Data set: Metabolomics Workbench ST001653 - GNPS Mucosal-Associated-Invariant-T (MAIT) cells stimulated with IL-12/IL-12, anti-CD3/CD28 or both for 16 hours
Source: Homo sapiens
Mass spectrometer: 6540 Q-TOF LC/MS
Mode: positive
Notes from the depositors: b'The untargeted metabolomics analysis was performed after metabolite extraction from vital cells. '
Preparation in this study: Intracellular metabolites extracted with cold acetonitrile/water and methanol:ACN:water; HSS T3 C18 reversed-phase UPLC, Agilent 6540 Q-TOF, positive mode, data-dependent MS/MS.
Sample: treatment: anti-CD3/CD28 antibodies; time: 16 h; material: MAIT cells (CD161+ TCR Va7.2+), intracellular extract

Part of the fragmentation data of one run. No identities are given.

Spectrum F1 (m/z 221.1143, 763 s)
97.9889:47%
111.0432:56%
136.9878:30%
137.9633:73%
138.0024:6%
138.0258:4%
141.9359:100%
143.0531:37%
149.0238:70%
160.0019:34%
221.1162:15%

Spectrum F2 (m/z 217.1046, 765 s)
82.9490:4%
100.0468:41%
100.0790:2%
111.0453:21%
111.0741:2%
116.0077:30%
116.0473:2%
122.1036:12%
136.9292:18%
141.0076:28%
199.8638:5%
201.9248:7%
209.1000:8%
217.1018:100%

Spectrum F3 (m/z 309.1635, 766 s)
84.9578:37%
133.0981:65%
141.0644:42%
157.9727:42%
165.0853:37%
171.1143:44%
197.0759:37%
213.8515:38%
221.1497:71%
235.1260:52%
237.1676:65%
277.1330:64%
279.1573:100%
309.1672:89%

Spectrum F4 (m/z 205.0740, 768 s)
68.9434:56%
76.0772:60%
84.9595:100%
86.0979:24%
109.0902:21%
136.9301:26%
136.9865:45%
137.0266:4%
145.0628:17%
148.9651:14%
165.1134:31%
172.9315:36%
188.1049:25%
188.1282:6%

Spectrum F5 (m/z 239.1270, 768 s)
152.0978:52%
155.0404:23%
156.8904:100%
165.0207:84%
165.0899:52%
225.1372:77%
225.1856:7%

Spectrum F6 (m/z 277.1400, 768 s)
84.9611:44%
101.0153:22%
121.0281:100%
121.0777:5%
145.0177:32%
161.0552:47%
162.0870:20%
164.9282:17%
178.0692:5%
185.2238:5%
189.0421:27%
191.8561:31%
219.0987:13%
277.1403:10%

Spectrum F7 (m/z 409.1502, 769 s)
80.9483:31%
89.0572:13%
90.9764:14%
124.9402:27%
135.0017:12%
211.0395:16%
239.1169:25%
307.1786:13%
335.1804:25%
353.1576:15%
367.2053:33%
373.2076:17%
391.2016:14%
409.1470:100%

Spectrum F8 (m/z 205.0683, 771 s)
76.0729:5%
79.9785:15%
84.9606:98%
91.0554:100%
91.1052:5%
105.0145:50%
105.0442:4%
123.1202:45%
133.0753:44%
133.1095:4%
148.0835:34%
171.0085:59%

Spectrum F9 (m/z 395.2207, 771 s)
89.0597:100%
120.0829:61%
177.0522:97%
222.8685:61%
266.9256:48%
294.0519:42%
297.8658:55%
303.8016:45%
304.9940:40%
305.9464:69%
323.1354:55%
339.3752:98%
350.1926:44%
377.1762:48%

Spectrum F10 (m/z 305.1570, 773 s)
84.9593:5%
88.8992:2%
125.0015:12%
137.0694:2%
166.0593:4%
189.0205:7%
206.0782:3%
211.8796:2%
233.0655:12%
236.7700:2%
261.7596:11%
275.1269:6%
289.1373:5%
305.1555:100%

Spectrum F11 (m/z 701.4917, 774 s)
151.0363:4%
226.1159:5%
295.1751:2%
441.1775:3%
473.8277:6%
588.7046:6%
610.7597:5%
610.7806:3%
622.8783:4%
634.7150:3%
657.5978:13%
665.8210:3%
684.5662:5%
701.4918:100%

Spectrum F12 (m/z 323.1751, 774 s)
67.0542:88%
67.0766:13%
81.0708:63%
115.0078:27%
153.0988:7%
156.0730:16%
192.9160:59%
203.8677:45%
218.8892:57%
256.1607:6%
292.1528:21%
296.1058:100%
305.1321:71%
305.1693:11%

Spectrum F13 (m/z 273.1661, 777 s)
70.0665:41%
74.0313:62%
95.0837:9%
105.0672:37%
106.8885:12%
129.9872:9%
147.9245:18%
182.0760:59%
191.1063:18%
197.8907:22%
199.0928:32%
201.8893:21%
240.2322:32%
273.1639:100%

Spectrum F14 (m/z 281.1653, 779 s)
71.0141:39%
80.9473:53%
89.0597:66%
139.0734:18%
194.1615:47%
194.2080:5%
196.9540:60%
202.9641:5%
209.0767:18%
223.1299:100%
223.8879:16%
263.7838:5%

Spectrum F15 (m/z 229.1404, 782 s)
84.9577:4%
93.9369:9%
107.0486:41%
121.1013:15%
137.0665:11%
140.9571:10%
172.9353:63%
173.0363:30%
173.1497:4%
223.2187:8%
229.1396:100%

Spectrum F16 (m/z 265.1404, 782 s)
69.0681:34%
82.0268:19%
121.0421:14%
123.0417:74%
123.1143:100%
128.9530:73%
133.9920:17%
156.8875:53%
164.9822:55%
206.1060:42%
209.1106:94%
233.1155:51%
253.1152:38%
254.0684:34%

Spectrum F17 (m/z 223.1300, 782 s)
66.9257:8%
86.9429:7%
97.9440:76%
97.9716:8%
99.8751:10%
122.0922:37%
122.9570:12%
137.9246:35%
139.9736:42%
141.9348:100%
141.9805:7%
152.9224:72%
168.0307:22%
192.1079:70%

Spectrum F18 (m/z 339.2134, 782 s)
80.9474:22%
95.0856:43%
101.1178:10%
124.0733:18%
133.0844:18%
137.0563:19%
140.1404:19%
153.0888:22%
164.9174:23%
213.1779:51%
236.9586:20%
268.1628:20%
307.1099:20%
339.2137:100%

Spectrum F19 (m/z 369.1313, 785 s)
82.9437:88%
100.0794:72%
142.9451:37%
164.8711:44%
183.1476:69%
202.1013:100%
204.0897:59%
207.1006:38%
211.0928:36%
219.8751:48%
241.0792:37%
265.8394:44%
334.8994:44%
351.1754:36%

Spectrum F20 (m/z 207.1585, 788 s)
81.0674:36%
84.9606:76%
85.9702:10%
89.0607:100%
89.0997:6%
104.9587:51%
136.9082:70%

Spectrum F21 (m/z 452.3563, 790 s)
123.0767:13%
209.0763:12%
239.0889:19%
269.0213:19%
288.9069:18%
328.8953:8%
341.2603:28%
372.1278:7%
380.0411:17%
393.1766:14%
394.2572:11%
396.9607:7%
408.0469:7%
452.3540:100%

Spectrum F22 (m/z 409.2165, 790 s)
85.9964:15%
90.9778:46%
117.0754:26%
140.0694:25%
179.1015:10%
222.0839:16%
261.1302:29%
302.1121:7%
318.8082:23%
321.1351:11%
350.1403:7%
378.1954:31%
379.2038:19%
409.2184:100%

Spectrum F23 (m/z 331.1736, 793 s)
62.9815:24%
70.0635:100%
70.0931:9%
71.9882:6%
83.0473:44%
83.0724:5%
180.1387:34%
195.0977:35%
213.0435:60%
219.0948:22%
219.2475:8%
244.1658:6%
259.1483:27%
287.1455:9%

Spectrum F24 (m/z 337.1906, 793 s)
83.0834:57%
85.0659:60%
112.0120:100%
123.0423:40%
145.0975:20%
153.0893:29%
170.0627:37%
209.0781:21%
223.0940:44%
230.9672:43%
249.9048:18%
319.1858:24%
321.1990:50%
323.2646:14%

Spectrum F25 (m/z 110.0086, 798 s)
64.9780:25%
64.9930:4%
66.0421:56%
68.9806:86%
69.0946:6%
72.9363:100%
83.0567:5%
94.0626:24%

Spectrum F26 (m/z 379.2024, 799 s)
75.0434:89%
116.0689:46%
131.0066:17%
202.0986:47%
210.0893:51%
227.0604:68%
236.0961:50%
249.7918:19%
279.1179:36%
284.0955:41%
323.2621:97%
324.1129:100%
347.1607:27%
364.0424:14%

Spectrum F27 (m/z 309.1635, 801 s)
80.0255:17%
80.0472:2%
84.9577:11%
106.9507:5%
123.0428:11%
136.0623:6%
142.9387:4%
205.0808:5%
206.1483:3%
275.1286:5%
277.1403:9%
277.7048:3%
279.1558:14%
309.1674:100%

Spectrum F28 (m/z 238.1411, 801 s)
67.0512:32%
73.0273:49%
96.0058:17%
98.0948:100%
99.0781:59%
107.9635:42%
113.0194:38%
124.9874:74%
135.1193:28%
150.8922:41%
151.0041:29%
156.8857:32%
176.1246:69%
195.1361:83%

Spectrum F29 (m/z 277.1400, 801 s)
95.0470:51%
115.0052:35%
136.0608:12%
147.8673:72%
159.9932:6%
163.0702:61%
178.1757:14%
185.9736:22%
194.9991:12%
196.9929:16%
200.1535:35%
218.1173:40%
233.0674:100%
277.1378:9%

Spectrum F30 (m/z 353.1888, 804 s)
104.9933:53%
116.0412:45%
144.0880:48%
170.9812:51%
219.0067:25%
220.8837:27%
235.1525:20%
237.1031:35%
238.1111:24%
265.1768:26%
266.1454:30%
279.1235:31%
301.2088:24%
353.1896:100%

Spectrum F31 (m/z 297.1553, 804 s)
80.9521:20%
95.0828:73%
96.0884:75%
111.0884:11%
148.0691:25%
180.9119:63%
181.0818:100%
202.1064:67%
209.9381:55%
218.0970:31%
225.0690:17%
225.1156:27%
265.1062:25%
281.1731:72%

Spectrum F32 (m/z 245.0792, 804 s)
84.9596:9%
88.0365:44%
90.0522:31%
99.0424:100%
99.0686:10%
99.0837:6%
100.0738:17%
100.0906:6%
113.0678:63%
113.1104:5%
158.9794:51%
159.0030:10%
192.1012:31%
215.0946:23%

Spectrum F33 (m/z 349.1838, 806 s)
84.9585:27%
98.9608:15%
147.1171:9%
161.0927:18%
177.0882:8%
180.0675:19%
187.1104:11%
191.1026:7%
197.0404:9%
227.1510:7%
275.1239:16%
291.7967:12%
317.1352:11%
349.1866:100%

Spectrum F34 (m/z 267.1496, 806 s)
80.9457:64%
84.9577:47%
99.0409:77%
136.0608:44%
149.0050:16%
165.0749:24%
168.9681:17%
172.0621:16%
181.0876:62%
186.8668:55%
194.7860:23%
209.1131:100%
237.1055:62%
267.1531:44%

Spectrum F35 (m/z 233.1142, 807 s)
60.0433:100%
60.0704:6%
84.9576:99%
85.0063:7%
85.9950:35%
111.0760:12%
134.8897:42%
139.0240:14%
155.0327:28%
155.0830:96%
155.1313:11%
193.1608:13%
214.8242:41%

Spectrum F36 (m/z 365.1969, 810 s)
90.9760:48%
141.0925:82%
142.0150:90%
155.0680:73%
209.1107:63%
233.0674:99%
233.1135:76%
237.1070:49%
292.1528:100%
292.1874:70%
294.1866:78%
295.1790:74%
321.1163:56%
329.1738:63%

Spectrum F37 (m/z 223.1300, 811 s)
79.0546:51%
96.9425:58%
97.9442:16%
99.9666:17%
107.0832:37%
114.9457:100%
126.9453:22%
130.0230:24%
131.0836:47%
137.9636:21%
140.9909:41%
149.0199:52%
151.9173:29%
179.1355:80%

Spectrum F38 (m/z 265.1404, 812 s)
85.0665:29%
92.0049:9%
96.9954:46%
124.1065:25%
133.0852:100%
133.1157:8%
160.1207:38%
221.1026:27%
223.8831:47%
223.9213:5%
233.0946:23%
233.1138:41%
265.1369:49%

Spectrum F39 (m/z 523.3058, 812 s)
320.8739:38%
328.2123:34%
340.8381:34%
381.8518:30%
383.2316:65%
412.7394:36%
439.2217:36%
441.8072:24%
472.7990:45%
476.7923:29%
482.2006:30%
490.0172:25%
490.2360:44%
523.3120:100%

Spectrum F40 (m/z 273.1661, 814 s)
74.0598:6%
82.0125:6%
84.9617:10%
85.0613:24%
112.9915:13%
121.0911:8%
133.9088:14%
159.9283:19%
169.0157:12%
174.9697:8%
208.9865:6%
217.1003:5%
234.9093:7%
273.1673:100%

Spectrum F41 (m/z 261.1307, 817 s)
80.9475:6%
84.9593:22%
105.0667:5%
114.0630:9%
122.8888:11%
122.9208:1%
133.0961:6%
143.0097:6%
148.0850:2%
167.0025:12%
173.0955:5%
181.0631:7%
198.8025:2%
261.1284:100%

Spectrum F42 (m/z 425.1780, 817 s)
98.0607:6%
136.0600:14%
183.0950:9%
221.0558:8%
279.8263:7%
288.9211:7%
311.1447:5%
313.2666:12%
321.1786:5%
348.9094:5%
365.2388:9%
367.2943:5%
390.1089:7%
425.1758:100%

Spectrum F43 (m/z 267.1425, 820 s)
83.0098:100%
83.0354:11%
83.0472:5%
85.0729:16%
108.0867:36%
133.0261:53%
188.8987:55%
209.0483:17%
231.1370:56%
249.1932:76%

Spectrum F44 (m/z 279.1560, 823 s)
82.9437:92%
82.9599:20%
88.9538:48%
94.0645:40%
95.0473:100%
103.0408:53%
121.0985:74%
125.0951:67%
189.0426:25%
195.0975:53%
199.0299:63%
219.0681:20%
221.1134:29%
222.1854:30%

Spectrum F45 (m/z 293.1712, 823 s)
80.0213:21%
90.9767:42%
113.9670:16%
113.9878:4%
128.0682:16%
137.0218:23%
141.0464:54%
141.0950:4%
193.9619:21%
224.8491:21%
264.1567:19%
275.1616:19%
277.1685:19%
293.1710:100%

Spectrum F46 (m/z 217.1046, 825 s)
80.9472:15%
80.9616:4%
80.9741:2%
91.0801:3%
127.9733:17%
173.0813:15%
173.1359:2%
175.0838:23%
175.1103:4%
212.8301:6%
217.1021:100%

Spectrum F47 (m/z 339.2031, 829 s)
82.9430:50%
83.0478:100%
83.0834:65%
93.9750:45%
95.0833:44%
163.0702:88%
165.1090:48%
175.0174:70%
260.0580:44%
283.2574:36%
295.1441:34%
307.1889:78%
309.1608:54%
324.0992:31%

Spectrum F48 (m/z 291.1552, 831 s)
84.9605:70%
85.0041:4%
95.0834:29%
95.1009:5%
136.0455:25%
142.9108:19%
165.0895:23%
171.1348:14%
207.0661:83%
211.0388:56%
233.1131:50%
251.0576:81%
263.2021:8%
291.1541:100%

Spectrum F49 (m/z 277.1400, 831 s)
82.9446:100%
115.0765:44%
149.0255:6%
149.1637:18%
153.9113:47%
165.9632:33%
188.0779:73%
189.9077:95%
193.0935:50%
213.2420:13%
219.0932:45%
221.1111:20%
255.1181:36%
277.1369:21%

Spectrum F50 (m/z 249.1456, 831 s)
82.0712:52%
98.0659:100%
107.9356:17%
110.0675:98%
118.0645:45%
118.1102:5%
121.0283:10%
153.0503:23%
164.1038:22%
165.0755:21%
189.0539:33%
207.0704:61%
249.1434:9%

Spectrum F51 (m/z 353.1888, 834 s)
81.0694:51%
84.9116:85%
117.0181:100%
131.0500:48%
141.0900:96%
159.0481:73%
165.0219:42%
178.0738:58%
181.1201:47%
214.9220:58%
217.8606:49%
245.1185:73%
310.2101:41%
323.1797:66%

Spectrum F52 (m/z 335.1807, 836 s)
80.9464:61%
82.9395:36%
90.9734:29%
135.0011:67%
153.0526:47%
176.0673:48%
184.1663:50%
227.1045:58%
237.1062:50%
247.1329:46%
257.0812:32%
279.1035:21%
284.2540:36%
335.1823:100%

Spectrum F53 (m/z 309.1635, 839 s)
99.0803:15%
163.1337:11%
167.0677:17%
171.9974:9%
175.1337:15%
179.0670:22%
188.9154:21%
229.0154:31%
247.0368:22%
248.2179:9%
265.2302:29%
279.1508:15%
293.1689:8%
309.1627:100%

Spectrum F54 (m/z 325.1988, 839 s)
65.0369:25%
80.9494:18%
86.0975:15%
89.0563:20%
116.0676:14%
163.0354:11%
169.0438:33%
211.1074:16%
222.8744:9%
251.1621:100%
293.1725:29%
295.1470:14%
304.8012:11%
325.1953:34%

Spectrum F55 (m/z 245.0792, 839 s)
84.9589:82%
94.9288:42%
107.0869:65%
110.9734:28%
129.0548:90%
146.0935:29%
159.2005:18%
160.9011:100%
182.9051:55%
202.9307:74%
203.0115:5%
210.9649:34%
212.9888:75%
213.0190:7%

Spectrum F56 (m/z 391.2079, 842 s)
89.0591:76%
123.1146:47%
134.0671:100%
176.9845:70%
217.0804:70%
288.8477:26%
289.1902:87%
301.1312:34%
314.8201:50%
332.1227:85%
335.0746:52%
375.1328:63%
376.2409:28%
377.0038:28%

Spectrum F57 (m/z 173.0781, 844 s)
70.0640:15%
72.9359:55%
90.9020:100%
96.9624:99%
97.0038:5%
97.0202:4%
100.9283:49%
109.9240:5%
116.9998:16%
124.9639:69%
138.9922:15%

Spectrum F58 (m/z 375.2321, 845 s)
84.9600:19%
142.9343:12%
148.9594:6%
153.0525:17%
191.0267:26%
238.1029:17%
300.8503:11%
301.0925:14%
301.1434:17%
303.2128:8%
311.1693:5%
312.8256:9%
319.0283:8%
375.2351:100%

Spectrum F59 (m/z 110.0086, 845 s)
72.9367:100%
72.9668:7%

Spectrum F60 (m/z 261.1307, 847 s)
85.9976:14%
90.9764:22%
91.0061:3%
113.0707:13%
119.9642:8%
149.0944:1%
161.9474:2%
176.8499:3%
212.9477:12%
218.0643:1%
238.0180:23%
238.0930:2%
240.2242:2%
261.1307:100%

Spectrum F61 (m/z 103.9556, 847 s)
62.9281:62%
62.9816:100%
63.0059:10%
79.1995:30%
84.6561:7%
98.5097:26%

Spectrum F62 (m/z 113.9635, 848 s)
64.9580:7%
72.9361:12%
72.9581:12%
73.0963:22%
74.9304:61%
79.0547:100%
98.9382:11%

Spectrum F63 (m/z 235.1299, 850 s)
71.0483:53%
71.0549:33%
103.0726:100%
103.1240:6%
112.0829:71%
145.0147:51%
175.1789:22%
188.9928:18%
193.1191:50%
197.0100:71%

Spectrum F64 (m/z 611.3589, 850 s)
227.0847:4%
353.0011:7%
390.8893:10%
408.8222:7%
413.0292:10%
423.9950:5%
424.7694:9%
488.9642:4%
491.2747:5%
497.9075:6%
533.7203:10%
578.1232:4%
602.0309:3%
611.3563:100%

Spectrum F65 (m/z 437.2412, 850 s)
142.1566:99%
154.0583:83%
199.1465:42%
224.1277:62%
276.9176:100%
303.1550:51%
324.7367:66%
333.1578:45%
341.0166:69%
364.0920:33%
367.1678:92%
374.9664:29%
392.1926:55%
392.7769:45%

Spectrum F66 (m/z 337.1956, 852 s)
72.0795:36%
80.9458:24%
97.0644:17%
139.9757:12%
163.0720:24%
167.9849:32%
236.1500:26%
240.1649:6%
256.0438:8%
275.8455:27%
306.1817:7%
312.7653:14%
319.8771:7%
337.1987:100%

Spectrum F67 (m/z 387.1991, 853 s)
80.9462:13%
84.0786:28%
133.0848:55%
150.0258:40%
173.0762:13%
177.0634:28%
187.1423:41%
271.8354:55%
282.8828:20%
301.8452:11%
310.1711:20%
348.9396:58%
357.8499:39%
387.1934:100%

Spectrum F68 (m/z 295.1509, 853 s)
124.1196:59%
152.1948:45%
158.9246:66%
158.9612:100%
183.0623:97%
183.1328:14%
197.0757:19%
207.0400:53%
223.1294:52%
231.0640:37%
277.1410:29%
277.1610:36%
277.1814:11%
295.1487:66%

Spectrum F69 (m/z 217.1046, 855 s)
132.8846:29%
135.0766:59%
136.9339:41%
136.9566:6%
186.1075:26%
217.1042:100%

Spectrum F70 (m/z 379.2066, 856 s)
80.0228:32%
89.0587:67%
113.0581:38%
139.0055:28%
158.9641:18%
177.1094:19%
189.0416:19%
238.0261:34%
280.1860:26%
281.1302:25%
299.1024:20%
308.7845:31%
336.1707:22%
379.2019:100%

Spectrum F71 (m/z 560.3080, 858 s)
90.9766:5%
102.0689:13%
221.0804:4%
288.9191:5%
289.9311:6%
350.8914:4%
365.9005:5%
366.8281:5%
400.8132:3%
427.7305:5%
443.1268:4%
507.9329:3%
542.9461:7%
560.3071:100%

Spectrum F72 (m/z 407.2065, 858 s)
173.0764:14%
190.1186:17%
206.8933:31%
233.0695:24%
263.1631:31%
290.8506:23%
304.1496:17%
312.8325:18%
315.0746:26%
324.1884:32%
335.1825:16%
378.4345:13%
391.2456:15%
407.2032:100%

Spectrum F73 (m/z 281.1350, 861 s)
83.0859:96%
84.9944:57%
89.0566:100%
123.0769:27%
138.9627:29%
149.0563:28%
157.8949:91%
158.8996:47%
173.0449:28%
194.1402:17%
197.0894:73%
198.9362:32%
249.1435:34%
258.7459:12%

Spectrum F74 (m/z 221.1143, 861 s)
93.0692:32%
93.9737:100%
94.0221:5%
123.0799:47%
123.1152:4%
137.0427:40%
137.0742:5%
138.9701:35%
176.1161:61%

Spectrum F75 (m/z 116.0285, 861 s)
76.9984:100%
91.0546:76%
91.0860:8%
95.4333:7%

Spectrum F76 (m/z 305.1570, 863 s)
91.1091:4%
99.0041:1%
161.1908:1%
190.0869:24%
190.1232:3%
190.1583:2%
247.1284:17%
247.1755:1%
264.0553:11%
287.2751:15%
288.0424:4%
288.2316:8%
289.7098:2%
305.1571:100%

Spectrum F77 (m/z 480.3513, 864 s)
150.0598:3%
268.8698:5%
284.1795:12%
288.0212:3%
288.9258:17%
305.1702:4%
413.1050:7%
416.7993:9%
420.4189:2%
421.9421:6%
434.8152:6%
435.9256:3%
475.1237:3%
480.3532:100%

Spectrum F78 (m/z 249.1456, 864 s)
67.0860:19%
73.0276:100%
101.9157:6%
116.0791:54%
116.1148:8%
133.8736:34%
145.0986:19%
154.0847:32%
175.9328:83%
175.9748:10%
187.0088:44%
216.9381:30%
231.9845:8%

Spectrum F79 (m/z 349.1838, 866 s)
90.9732:6%
107.0875:30%
130.0851:19%
153.0908:24%
219.0998:19%
221.1111:7%
242.8287:15%
251.8867:8%
277.1435:16%
290.1385:11%
305.1007:11%
309.0380:17%
333.1659:5%
349.1846:100%

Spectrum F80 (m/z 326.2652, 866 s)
80.9479:49%
89.0599:61%
89.1047:5%
108.0427:13%
179.0453:14%
180.0684:23%
191.1045:32%
229.1033:16%
265.9035:30%
283.8025:14%
283.8199:5%
285.1217:46%
309.0806:5%
326.2682:100%

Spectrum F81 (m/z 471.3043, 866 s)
60.0441:60%
83.0839:51%
123.0388:66%
148.9219:32%
151.0699:67%
302.1855:51%
324.2161:47%
343.0118:57%
371.1038:32%
371.1739:69%
371.2159:58%
373.0499:35%
405.1821:60%
471.3028:100%

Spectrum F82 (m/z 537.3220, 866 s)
158.9650:20%
253.8884:13%
254.0709:13%
264.9113:14%
322.1658:12%
337.1306:10%
337.1606:22%
395.8445:12%
403.0452:12%
442.0930:13%
485.7630:15%
509.2354:13%
524.2697:20%
537.3207:100%

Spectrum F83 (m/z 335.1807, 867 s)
114.0379:100%
115.0340:34%
155.9778:22%
160.0387:57%
176.0705:19%
183.0620:35%
189.0699:22%
205.0807:63%
214.9167:19%
225.8241:21%
239.0834:26%
278.1016:41%
303.1390:50%
319.1823:28%

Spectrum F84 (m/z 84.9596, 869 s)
68.0483:100%
68.0862:5%
80.9419:16%
84.9602:53%

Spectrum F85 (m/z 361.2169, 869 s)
80.9457:16%
127.0388:8%
152.0549:8%
220.8832:26%
242.2454:16%
244.8510:9%
264.2270:29%
265.2263:14%
277.1682:21%
306.1740:7%
308.1429:15%
311.8343:19%
319.1900:10%
361.2200:100%

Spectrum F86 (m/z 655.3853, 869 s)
226.9434:5%
268.2207:8%
418.8918:24%
543.4048:12%
543.7950:19%
550.2631:11%
550.7806:46%
563.0329:11%
589.2825:23%
590.8350:16%
591.7294:8%
616.9181:20%
639.7986:7%
655.3887:100%

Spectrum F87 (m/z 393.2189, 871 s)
64.0056:84%
73.0283:57%
80.0227:44%
80.9475:82%
90.9776:100%
167.0671:50%
205.0810:32%
224.0953:60%
246.8789:33%
247.1289:32%
251.1229:29%
286.1054:36%
313.1312:22%
332.1947:26%

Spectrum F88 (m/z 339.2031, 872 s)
88.0770:58%
111.0800:100%
126.0682:76%
127.9992:47%
177.0850:40%
179.0670:80%
195.0624:31%
249.1458:35%
268.1603:29%
275.1576:61%
297.2254:46%
298.3027:27%
307.1870:59%
334.8003:23%

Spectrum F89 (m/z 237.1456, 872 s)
80.9467:20%
89.0608:38%
130.0298:24%
137.9628:24%
137.9918:4%
142.0477:16%
148.0113:35%
155.0368:61%
157.1006:33%
157.1274:6%
176.9328:25%
188.1058:100%
188.1652:9%

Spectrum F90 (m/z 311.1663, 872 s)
80.9466:77%
82.0641:81%
101.0578:70%
103.0630:77%
107.9754:90%
128.9800:31%
162.8770:88%
184.8850:100%
226.8591:30%
251.1578:88%
252.8558:98%
267.1238:35%
276.8739:50%
279.1537:51%

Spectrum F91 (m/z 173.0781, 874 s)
62.0612:100%
62.0863:7%
88.0136:21%
90.9768:28%
96.9615:63%
100.9328:24%
105.0679:64%
159.1053:29%
